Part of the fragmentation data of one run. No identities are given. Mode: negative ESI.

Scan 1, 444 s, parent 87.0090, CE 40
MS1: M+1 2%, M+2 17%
     peak_mz    abundance
-------------------------
     87.0089          100
     78.9027            7
     52.9245            6
     57.9549            6

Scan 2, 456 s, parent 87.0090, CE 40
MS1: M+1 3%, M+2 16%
     peak_mz    abundance
-------------------------
     87.0090          100
     81.9669            8
     65.4502            7

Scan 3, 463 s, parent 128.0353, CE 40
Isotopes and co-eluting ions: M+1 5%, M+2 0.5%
     peak_mz    abundance
-------------------------
     51.8325          100

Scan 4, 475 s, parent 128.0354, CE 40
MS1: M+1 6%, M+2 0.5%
     peak_mz    abundance
-------------------------
     85.0663          100
     54.2290           49
    102.6695           49
    109.8546           49
     65.5738           49
     80.3623           47
     64.6245           45

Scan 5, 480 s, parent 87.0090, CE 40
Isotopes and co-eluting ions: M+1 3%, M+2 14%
     peak_mz    abundance
-------------------------
     87.0090          100
     60.4016           12
     55.9570           11
     53.6422           11
     60.4850           10
     54.7035           10

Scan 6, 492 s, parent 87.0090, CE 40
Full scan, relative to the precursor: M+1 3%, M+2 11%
     peak_mz    abundance
-------------------------
     87.0091          100
     59.0135            9
     63.2225            8
     64.6694            8

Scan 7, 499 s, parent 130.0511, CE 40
     peak_mz    abundance
-------------------------
     77.7207          100
     87.8854           92
     65.5986           90

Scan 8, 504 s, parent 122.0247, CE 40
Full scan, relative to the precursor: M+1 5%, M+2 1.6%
     peak_mz    abundance
-------------------------
     78.0351          100
    122.0248           34

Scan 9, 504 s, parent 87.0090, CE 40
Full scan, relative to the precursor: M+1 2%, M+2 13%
     peak_mz    abundance
-------------------------
     87.0089          100
     59.6388            8

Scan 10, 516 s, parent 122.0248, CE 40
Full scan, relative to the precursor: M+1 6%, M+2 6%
     peak_mz    abundance
-------------------------
     78.0351          100
    122.0250           43

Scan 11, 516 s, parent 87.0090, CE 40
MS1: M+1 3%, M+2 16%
     peak_mz    abundance
-------------------------
     87.0090          100
     52.2981            7
     51.1483            7

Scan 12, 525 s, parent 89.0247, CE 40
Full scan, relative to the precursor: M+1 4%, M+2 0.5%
     peak_mz    abundance
-------------------------
     89.0247          100
     87.1897            2

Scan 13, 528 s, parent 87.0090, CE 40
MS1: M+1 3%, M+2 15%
     peak_mz    abundance
-------------------------
     87.0090          100
     75.1888           11
     56.4650           10
     50.5183            8
     52.6172            7

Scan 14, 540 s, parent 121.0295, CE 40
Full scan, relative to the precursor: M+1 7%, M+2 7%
     peak_mz    abundance
-------------------------
     78.0351          100
    121.0297            4
     96.4647            3
     55.0552            3
     64.3995            3

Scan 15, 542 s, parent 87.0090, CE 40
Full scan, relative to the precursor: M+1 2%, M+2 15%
     peak_mz    abundance
-------------------------
     87.0089          100
     76.2311           10
     53.5242            9
     55.0842            8
     67.4182            8
     58.0660            7

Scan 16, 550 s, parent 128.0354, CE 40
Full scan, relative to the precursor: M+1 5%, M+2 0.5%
     peak_mz    abundance
-------------------------
    128.0354          100
    123.9598            3
     75.1538            3

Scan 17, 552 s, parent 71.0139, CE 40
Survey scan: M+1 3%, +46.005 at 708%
     peak_mz    abundance
-------------------------
     71.0139          100

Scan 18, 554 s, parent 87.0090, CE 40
     peak_mz    abundance
-------------------------
     87.0091          100
     62.5698           10
     60.5440            9
     63.7511            9

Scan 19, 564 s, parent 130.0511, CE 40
     peak_mz    abundance
-------------------------
     85.0663          100
     90.0238           64
    127.9896           57

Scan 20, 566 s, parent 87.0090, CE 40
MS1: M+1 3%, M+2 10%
     peak_mz    abundance
-------------------------
     87.0091          100
     87.0453           18

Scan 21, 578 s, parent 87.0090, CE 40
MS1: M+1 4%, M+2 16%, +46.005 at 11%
     peak_mz    abundance
-------------------------
     87.0090          100
     62.2615           11
     85.4505           10
     53.0064           10

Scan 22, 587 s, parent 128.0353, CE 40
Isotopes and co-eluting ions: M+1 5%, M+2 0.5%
     peak_mz    abundance
-------------------------
    128.0354          100
     85.4742            4
    117.2356            3
    111.5265            3
     73.0737            3
     80.5147            3
     56.9255            3
     57.6512            3
     52.8684            3

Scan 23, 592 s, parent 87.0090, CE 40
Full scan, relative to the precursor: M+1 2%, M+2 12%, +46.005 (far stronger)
     peak_mz    abundance
-------------------------
     87.0091          100
     59.0135           10

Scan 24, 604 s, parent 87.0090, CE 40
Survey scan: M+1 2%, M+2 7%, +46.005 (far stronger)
     peak_mz    abundance
-------------------------
     87.0090          100
     72.6269           13
     60.8419           12
     50.7719           10

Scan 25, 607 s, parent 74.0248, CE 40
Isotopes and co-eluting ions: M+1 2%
     peak_mz    abundance
-------------------------
     74.0249          100
     57.9932            2

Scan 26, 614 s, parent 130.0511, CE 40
     peak_mz    abundance
-------------------------
     85.0662          100
     83.1836           71
     79.6413           68
     85.1902           67
     60.4721           64
     79.1079           61

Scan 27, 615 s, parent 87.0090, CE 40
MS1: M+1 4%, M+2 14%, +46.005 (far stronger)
     peak_mz    abundance
-------------------------
     87.0091          100
     68.6128           12
     63.4365           12
     84.6879           12
     85.5047           11
     51.7392           10

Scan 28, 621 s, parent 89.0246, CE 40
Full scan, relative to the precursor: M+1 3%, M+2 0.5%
     peak_mz    abundance
-------------------------
     89.0247          100
     64.9657            2
     58.5411            2
     66.6788            2

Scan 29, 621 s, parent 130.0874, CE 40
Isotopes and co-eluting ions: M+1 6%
     peak_mz    abundance
-------------------------
    130.0874          100
     88.5845            3
     81.6617            3
     86.4759            3
     68.0987            3
     80.6006            3
     76.5361            3
     74.4148            3
     50.4699            3

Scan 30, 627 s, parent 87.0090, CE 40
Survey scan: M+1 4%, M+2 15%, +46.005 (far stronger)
     peak_mz    abundance
-------------------------
     87.0090          100
     74.9901            8
     60.1072            8
     60.1036            8
     62.4395            7

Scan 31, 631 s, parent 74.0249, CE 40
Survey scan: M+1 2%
     peak_mz    abundance
-------------------------
     74.0249          100

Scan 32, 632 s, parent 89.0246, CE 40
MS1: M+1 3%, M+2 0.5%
     peak_mz    abundance
-------------------------
     89.0247          100
     83.3072            3
     84.5460            2
     58.3244            2

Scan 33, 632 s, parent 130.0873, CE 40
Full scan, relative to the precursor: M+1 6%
     peak_mz    abundance
-------------------------
    130.0874          100
     56.9828            2

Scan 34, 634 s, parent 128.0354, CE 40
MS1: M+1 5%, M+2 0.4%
     peak_mz    abundance
-------------------------
    128.0354          100
    102.4892            4
     68.9159            4
     91.1106            4
     71.7627            4
    111.6575            4
    108.6665            4
     67.5790            3
     57.6711            3
     53.3588            3

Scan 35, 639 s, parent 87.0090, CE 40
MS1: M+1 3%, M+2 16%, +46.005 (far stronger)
     peak_mz    abundance
-------------------------
     87.0090          100
     66.9892           15
     63.7087           13

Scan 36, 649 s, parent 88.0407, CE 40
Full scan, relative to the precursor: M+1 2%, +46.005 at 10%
     peak_mz    abundance
-------------------------
     88.0406          100
     71.0138            8
     56.3417            2
     51.2586            1

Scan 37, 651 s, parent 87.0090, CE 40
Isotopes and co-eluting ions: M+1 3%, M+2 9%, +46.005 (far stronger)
     peak_mz    abundance
-------------------------
     87.0090          100
     79.4439            8
     67.5343            7

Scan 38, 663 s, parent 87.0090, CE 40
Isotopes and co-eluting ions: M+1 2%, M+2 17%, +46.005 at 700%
     peak_mz    abundance
-------------------------
     87.0088          100
     67.0886           11
     54.7853           11
     52.4753            9
     58.3844            8

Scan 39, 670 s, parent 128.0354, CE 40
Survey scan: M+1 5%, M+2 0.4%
     peak_mz    abundance
-------------------------
    128.0354          100
    116.7515            4
     92.4451            4
     66.4278            3
     96.7978            3
    120.7840            3

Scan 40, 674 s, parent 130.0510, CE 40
     peak_mz    abundance
-------------------------
     87.6505          100
     83.7026           87
     66.1119           86
     72.1782           81

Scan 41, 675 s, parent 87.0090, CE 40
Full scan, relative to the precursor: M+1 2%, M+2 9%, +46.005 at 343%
     peak_mz    abundance
-------------------------
     87.0091          100
     63.2996           12
     55.6027           10

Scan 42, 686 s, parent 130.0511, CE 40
     peak_mz    abundance
-------------------------
    114.6152          100
     65.8225           98
     57.2794           94
     85.0660           93
     89.6942           92
    122.3796           91
     61.2432           89
     71.5434           89
     53.7717           87
     78.2509           86

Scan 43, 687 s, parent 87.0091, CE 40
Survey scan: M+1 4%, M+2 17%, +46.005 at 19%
     peak_mz    abundance
-------------------------
     87.0090          100
     74.7910            8
     64.3382            8
     80.3240            8

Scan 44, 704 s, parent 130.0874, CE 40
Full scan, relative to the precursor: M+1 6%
     peak_mz    abundance
-------------------------
    130.0875          100
     63.7524            4
     96.4864            4
    125.3627            4
     85.5763            3
     68.1862            3
     51.9105            3
     58.2274            3

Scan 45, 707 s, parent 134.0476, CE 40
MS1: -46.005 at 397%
     peak_mz    abundance
-------------------------
    134.0472          100
    107.0362           12
     82.0323            6

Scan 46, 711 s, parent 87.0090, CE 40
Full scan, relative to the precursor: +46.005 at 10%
     peak_mz    abundance
-------------------------
     87.0089          100
     58.8039           10
     52.6242            8

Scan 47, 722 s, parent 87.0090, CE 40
     peak_mz    abundance
-------------------------
     87.0090          100
     59.8947           13

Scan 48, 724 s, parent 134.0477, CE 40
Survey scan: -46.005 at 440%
     peak_mz    abundance
-------------------------
    134.0472          100
    107.0360            9
    110.9449            5
    106.0516            5
     67.0942            5
     58.9470            5
     50.9010            4
     51.9320            3

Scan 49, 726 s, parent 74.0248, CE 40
     peak_mz    abundance
-------------------------
     74.0249          100
     57.9932            6

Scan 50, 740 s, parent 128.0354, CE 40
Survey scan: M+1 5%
     peak_mz    abundance
-------------------------
    128.0354          100
     74.8084            3
     72.8750            3
     67.8469            2
     69.4994            2
     56.3759            2
     55.6063            2

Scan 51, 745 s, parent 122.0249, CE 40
     peak_mz    abundance
-------------------------
     78.0351          100
    122.0248           55
     94.0299            5

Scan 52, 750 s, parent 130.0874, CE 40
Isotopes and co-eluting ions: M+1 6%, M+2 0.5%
     peak_mz    abundance
-------------------------
    130.0874          100
     57.3316            3

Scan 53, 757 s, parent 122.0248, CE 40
     peak_mz    abundance
-------------------------
     78.0351          100
    122.0248           64
     94.0299           12
     93.0345            7

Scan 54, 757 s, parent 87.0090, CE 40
     peak_mz    abundance
-------------------------
     87.0090          100
     52.3504           22
     64.8661           22
     66.3194           20

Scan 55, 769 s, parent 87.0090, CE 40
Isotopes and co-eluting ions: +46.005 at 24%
     peak_mz    abundance
-------------------------
     87.0090          100
     76.3764           15
     59.2319           14
     65.6163           13

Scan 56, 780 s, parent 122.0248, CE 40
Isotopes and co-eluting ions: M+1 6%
     peak_mz    abundance
-------------------------
     78.0351          100
    122.0248           35

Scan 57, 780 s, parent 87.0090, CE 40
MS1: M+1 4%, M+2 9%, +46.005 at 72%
     peak_mz    abundance
-------------------------
     87.0091          100
     68.3956           11
     72.7985           11
     50.1421           11
     52.8465           10
     55.8996            9

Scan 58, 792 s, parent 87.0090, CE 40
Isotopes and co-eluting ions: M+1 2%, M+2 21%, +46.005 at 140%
     peak_mz    abundance
-------------------------
     87.0089          100
     66.2730           15

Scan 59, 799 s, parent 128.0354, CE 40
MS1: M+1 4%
     peak_mz    abundance
-------------------------
    128.0354          100
     75.0498            3
     93.8843            3

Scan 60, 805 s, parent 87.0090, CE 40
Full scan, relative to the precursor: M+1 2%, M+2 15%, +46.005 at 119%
     peak_mz    abundance
-------------------------
     87.0090          100
     72.6093           13
     67.1725           12
     79.2308           11
     52.7803           11
     51.5098           11
     64.4793           10

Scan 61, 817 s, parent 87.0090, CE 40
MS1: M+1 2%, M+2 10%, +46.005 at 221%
     peak_mz    abundance
-------------------------
     87.0090          100
     75.9255           16
     77.0460           14
     81.9304           13
     59.0136           12

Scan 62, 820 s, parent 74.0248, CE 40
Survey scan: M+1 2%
     peak_mz    abundance
-------------------------
     74.0248          100
     57.9932            5

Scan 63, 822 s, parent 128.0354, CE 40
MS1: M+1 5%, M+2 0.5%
     peak_mz    abundance
-------------------------
    128.0354          100
     70.7349            3
     85.1404            3
    113.9474            3
     68.5607            3

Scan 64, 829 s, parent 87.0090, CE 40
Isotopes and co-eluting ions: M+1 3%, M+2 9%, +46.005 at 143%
     peak_mz    abundance
-------------------------
     87.0088          100
     70.2492           14
     65.9424           14
     55.9094           12
     61.7918           12
     63.3619           11

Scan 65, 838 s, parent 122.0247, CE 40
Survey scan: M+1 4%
     peak_mz    abundance
-------------------------
     78.0351          100
    122.0247           31

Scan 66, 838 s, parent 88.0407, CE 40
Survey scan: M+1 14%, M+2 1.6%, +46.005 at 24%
     peak_mz    abundance
-------------------------
     88.0406          100
     71.0139           12
     59.0136            4
     61.9192            1
     57.0000            1

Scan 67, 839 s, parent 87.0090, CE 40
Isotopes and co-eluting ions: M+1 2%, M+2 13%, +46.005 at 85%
     peak_mz    abundance
-------------------------
     87.0090          100
     54.0008           11
     62.4241           11
     60.4084           10
     50.8461           10

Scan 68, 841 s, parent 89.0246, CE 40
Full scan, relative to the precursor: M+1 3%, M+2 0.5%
     peak_mz    abundance
-------------------------
     89.0247          100
     53.8540            2

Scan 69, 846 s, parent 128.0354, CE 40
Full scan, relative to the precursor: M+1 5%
     peak_mz    abundance
-------------------------
    128.0354          100
     58.2388            3

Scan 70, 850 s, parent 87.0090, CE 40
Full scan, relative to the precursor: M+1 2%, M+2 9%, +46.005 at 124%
     peak_mz    abundance
-------------------------
     87.0089          100
     76.3231           11
     58.6185           10
     51.9687            9
     61.8333            9
     53.6430            9

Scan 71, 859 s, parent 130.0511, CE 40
     peak_mz    abundance
-------------------------
     97.0778          100
     85.0665           98
     67.6691           97
     53.4972           85
     52.3609           81
    101.7199           80
     57.4562           77

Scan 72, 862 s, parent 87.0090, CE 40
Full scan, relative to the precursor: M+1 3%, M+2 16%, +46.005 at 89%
     peak_mz    abundance
-------------------------
     87.0089          100
     56.3938           12
     60.9610            9

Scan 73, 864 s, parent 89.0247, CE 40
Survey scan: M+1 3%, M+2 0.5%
     peak_mz    abundance
-------------------------
     89.0247          100
     53.5300            2

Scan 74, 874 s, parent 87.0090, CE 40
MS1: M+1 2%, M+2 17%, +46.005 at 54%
     peak_mz    abundance
-------------------------
     87.0091          100
     59.0136           10
     62.8635            9
     53.1771            8

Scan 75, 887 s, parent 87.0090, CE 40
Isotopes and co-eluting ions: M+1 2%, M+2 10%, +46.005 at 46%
     peak_mz    abundance
-------------------------
     87.0089          100
     73.1017           11
     70.5120           11
     82.4337           11
     51.4858           10
     63.3692           10
     61.3271           10
     58.7031            9
     63.1053            9

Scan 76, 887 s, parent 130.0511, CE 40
     peak_mz    abundance
-------------------------
     85.0664          100
     59.9990           51
     78.8722           44

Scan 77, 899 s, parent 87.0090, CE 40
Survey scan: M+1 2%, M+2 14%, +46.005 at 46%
     peak_mz    abundance
-------------------------
     87.0090          100
     77.9711           15
     66.3928           12

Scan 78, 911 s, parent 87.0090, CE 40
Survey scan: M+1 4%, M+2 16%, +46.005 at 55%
     peak_mz    abundance
-------------------------
     87.0090          100
     72.3492           12

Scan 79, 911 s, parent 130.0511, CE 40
     peak_mz    abundance
-------------------------
    102.3687          100
     60.7380           74
     56.9866           70
     57.8021           64

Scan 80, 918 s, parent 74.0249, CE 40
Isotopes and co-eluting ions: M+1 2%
     peak_mz    abundance
-------------------------
     74.0249          100
     57.9933            6

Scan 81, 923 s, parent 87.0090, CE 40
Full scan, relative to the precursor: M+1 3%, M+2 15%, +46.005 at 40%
     peak_mz    abundance
-------------------------
     87.0090          100
     67.3055            8
     69.1206            8
     66.7394            7

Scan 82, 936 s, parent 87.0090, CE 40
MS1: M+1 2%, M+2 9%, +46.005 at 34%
     peak_mz    abundance
-------------------------
     87.0090          100
     60.1189           12
     78.5746           10
     79.4271           10
     58.9066           10
     55.2357            9
     69.7964            9
     56.5026            9

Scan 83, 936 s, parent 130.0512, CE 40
     peak_mz    abundance
-------------------------
     85.0663          100
     98.0153           62
     90.0030           55
     55.9972           48

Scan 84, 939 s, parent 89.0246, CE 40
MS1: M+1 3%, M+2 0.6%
     peak_mz    abundance
-------------------------
     89.0247          100
     71.0140            4

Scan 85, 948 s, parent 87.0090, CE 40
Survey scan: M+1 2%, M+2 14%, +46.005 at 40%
     peak_mz    abundance
-------------------------
     87.0090          100
     77.2583           11
     51.6948            9
     77.4702            9

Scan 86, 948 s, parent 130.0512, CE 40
     peak_mz    abundance
-------------------------
     85.0666          100
    111.1713           68
     59.8755           63
     74.3519           61
     69.7372           59

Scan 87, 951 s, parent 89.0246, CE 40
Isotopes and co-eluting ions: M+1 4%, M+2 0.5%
     peak_mz    abundance
-------------------------
     89.0247          100
     81.3169            2

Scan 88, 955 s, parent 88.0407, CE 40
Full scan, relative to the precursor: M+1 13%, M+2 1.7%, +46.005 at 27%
     peak_mz    abundance
-------------------------
     88.0406          100
     71.0138           14
     59.0136            3

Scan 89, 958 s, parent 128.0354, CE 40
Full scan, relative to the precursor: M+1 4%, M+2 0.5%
     peak_mz    abundance
-------------------------
    128.0354          100
     82.0303            5
    101.0029            3
     72.8433            3
     65.5531            3
    101.5287            3
     54.8820            2

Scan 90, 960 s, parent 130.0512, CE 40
     peak_mz    abundance
-------------------------
    120.1600          100
     86.1023           97
     85.0659           94
    117.0391           90

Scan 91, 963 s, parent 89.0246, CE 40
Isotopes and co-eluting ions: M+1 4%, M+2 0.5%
     peak_mz    abundance
-------------------------
     89.0248          100
     75.8487            3

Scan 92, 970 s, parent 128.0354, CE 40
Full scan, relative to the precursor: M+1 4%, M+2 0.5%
     peak_mz    abundance
-------------------------
    128.0354          100
     85.0296            2
     66.0298            2

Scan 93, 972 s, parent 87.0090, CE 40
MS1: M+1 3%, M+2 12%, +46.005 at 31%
     peak_mz    abundance
-------------------------
     87.0090          100
     66.6200           12

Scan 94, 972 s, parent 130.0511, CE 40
     peak_mz    abundance
-------------------------
     85.0662          100
    102.2790           92
     92.5241           80
     66.7559           72
     77.2033           70

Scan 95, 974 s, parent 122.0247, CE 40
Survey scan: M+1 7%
     peak_mz    abundance
-------------------------
     78.0351          100
    122.0247           29

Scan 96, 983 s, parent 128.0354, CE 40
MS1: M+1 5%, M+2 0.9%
     peak_mz    abundance
-------------------------
    128.0354          100
     82.0302            5
     77.9014            2

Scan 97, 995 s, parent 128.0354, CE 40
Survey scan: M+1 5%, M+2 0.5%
     peak_mz    abundance
-------------------------
    128.0354          100
    106.9006            3
     57.0115            3

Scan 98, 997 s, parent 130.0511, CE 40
     peak_mz    abundance
-------------------------
     76.4522          100
     81.9886           90
     57.7358           76
     60.6517           75

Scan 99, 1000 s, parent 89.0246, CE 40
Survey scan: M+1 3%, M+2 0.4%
     peak_mz    abundance
-------------------------
     89.0247          100
     71.0137            3

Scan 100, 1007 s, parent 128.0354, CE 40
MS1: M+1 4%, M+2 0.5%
     peak_mz    abundance
-------------------------
    128.0354          100
    109.3123            4
     74.8447            3
     51.7453            3
     72.4292            3
     95.7365            3
     63.5952            3

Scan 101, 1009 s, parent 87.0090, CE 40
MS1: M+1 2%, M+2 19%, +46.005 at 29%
     peak_mz    abundance
-------------------------
     87.0089          100
     67.4088           11
     72.6052           10
     62.4736           10
     50.6725            9

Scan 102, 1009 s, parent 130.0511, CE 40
     peak_mz    abundance
-------------------------
     85.0662          100
     90.1972           49
     92.1542           49
     85.2437           46
     78.8165           40
     63.8357           35

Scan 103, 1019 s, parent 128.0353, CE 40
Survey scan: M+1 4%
     peak_mz    abundance
-------------------------
    128.0354          100
     68.7472            2

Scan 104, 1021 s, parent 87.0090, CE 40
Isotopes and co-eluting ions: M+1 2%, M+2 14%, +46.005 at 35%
     peak_mz    abundance
-------------------------
     87.0089          100
     53.6700           13
     52.5075           11
     62.4198           10
     62.3927           10

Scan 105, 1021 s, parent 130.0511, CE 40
     peak_mz    abundance
-------------------------
     85.0660          100
     79.4557           56
     69.6077           48
     62.6810           46
     55.5883           44
     51.5273           43
     51.9014           40

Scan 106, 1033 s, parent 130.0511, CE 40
     peak_mz    abundance
-------------------------
     52.5884          100
     80.6157           98
     59.8838           98
     89.6621           95
     84.0187           91

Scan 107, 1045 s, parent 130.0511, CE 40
     peak_mz    abundance
-------------------------
    116.1438          100
     84.0082           96
     85.0666           94

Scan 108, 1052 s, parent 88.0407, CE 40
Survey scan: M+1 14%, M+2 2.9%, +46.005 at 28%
     peak_mz    abundance
-------------------------
     88.0407          100
     71.0139           16
     59.0136            5
     81.9877            2

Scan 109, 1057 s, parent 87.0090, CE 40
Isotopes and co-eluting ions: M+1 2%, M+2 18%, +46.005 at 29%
     peak_mz    abundance
-------------------------
     87.0090          100
     75.0273            9

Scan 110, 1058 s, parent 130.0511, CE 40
     peak_mz    abundance
-------------------------
     85.6271          100
    109.7450           99
     80.5219           87
    112.8006           86
     60.7571           78

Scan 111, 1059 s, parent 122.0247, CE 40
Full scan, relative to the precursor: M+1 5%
     peak_mz    abundance
-------------------------
     78.0351          100
    122.0247           34

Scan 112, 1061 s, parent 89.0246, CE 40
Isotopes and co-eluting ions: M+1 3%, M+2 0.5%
     peak_mz    abundance
-------------------------
     89.0247          100
     55.9471            2

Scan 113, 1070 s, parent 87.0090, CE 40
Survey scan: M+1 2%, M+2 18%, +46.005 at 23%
     peak_mz    abundance
-------------------------
     87.0091          100
     51.8481           10
     74.9257            9
     60.4119            8

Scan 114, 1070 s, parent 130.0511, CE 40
     peak_mz    abundance
-------------------------
     65.8992          100
     95.8387          100
     69.2391           94

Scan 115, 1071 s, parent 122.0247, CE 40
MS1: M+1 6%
     peak_mz    abundance
-------------------------
     78.0351          100
    122.0247           36

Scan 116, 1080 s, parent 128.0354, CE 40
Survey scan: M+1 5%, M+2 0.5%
     peak_mz    abundance
-------------------------
    128.0354          100
     72.2751            3
     85.6173            3
     66.1548            3
     94.8263            3
     80.6525            3
     55.3145            3
     71.7507            3
     91.7501            2

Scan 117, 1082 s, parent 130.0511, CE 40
     peak_mz    abundance
-------------------------
     95.2529          100
     88.8629           96
     50.6468           90
     56.1957           87
     62.3885           79
     50.3983           74

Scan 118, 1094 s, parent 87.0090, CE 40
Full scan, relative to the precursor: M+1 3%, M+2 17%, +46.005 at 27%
     peak_mz    abundance
-------------------------
     87.0090          100

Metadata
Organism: Mus musculus
MS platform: Thermo Q Exactive Orbitrap
Sample: extract: 80% methanol; material: T cells; chromatography: HILIC; XBridge Amide (100 x 4.6mm,3.5um)
